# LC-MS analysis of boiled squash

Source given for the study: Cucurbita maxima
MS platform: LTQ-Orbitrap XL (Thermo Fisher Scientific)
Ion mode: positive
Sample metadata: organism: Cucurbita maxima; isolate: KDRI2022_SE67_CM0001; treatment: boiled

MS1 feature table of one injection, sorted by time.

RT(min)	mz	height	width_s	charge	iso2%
6.57	365.105	4.0e5	33	1	-
6.57	326.011	2.5e5	11	-	-
6.57	666.245	1.3e5	11	1	-
6.57	288.155	1.2e5	12	-	-
6.57	550.234	1.2e5	15	-	-
6.57	1189.408	9.1e4	14	-	-
6.57	330.005	7.6e4	7	-	-
6.57	161.083	6.5e4	8	-	-
6.57	161.079	6.3e4	6	-	-
6.57	325.131	6.2e4	11	-	-
6.60	497.198	4.9e5	9	1	-
6.60	659.251	4.5e5	11	1	7
6.60	162.076	4.1e5	8	-	-
6.60	665.261	3.9e5	8	1	-
6.60	115.087	3.8e5	6	-	-
6.60	162.089	3.1e5	6	-	-
6.60	821.304	1.5e5	9	-	-
6.60	366.139	7.5e4	14	-	-
6.60	1163.420	7.0e4	11	-	-
6.60	1008.362	6.7e4	11	-	-
6.63	839.314	4.0e5	12	1	-
6.63	523.206	2.7e5	18	-	-
6.63	148.097	2.3e5	9	-	-
6.63	845.325	1.7e5	9	-	-
6.63	1001.367	1.3e5	11	1	-
6.63	325.125	1.2e5	14	-	-
6.63	360.140	8.9e4	14	-	-
6.63	1187.442	8.8e4	9	-	-
6.63	490.213	7.7e4	8	-	-
6.63	360.160	7.6e4	28	-	-
6.63	333.177	7.4e4	6	-	-
6.63	730.298	5.8e4	15	-	-
6.65	1019.378	4.8e5	11	1	11
6.65	522.149	3.9e5	8	1	-
6.65	1386.500	2.4e5	9	1	22
6.65	345.177	1.6e5	11	-	-
6.65	1181.431	1.6e5	11	1	-
6.65	147.022	1.3e5	6	-	-
6.65	146.118	1.1e5	8	-	-
6.65	360.142	1.0e5	11	-	-
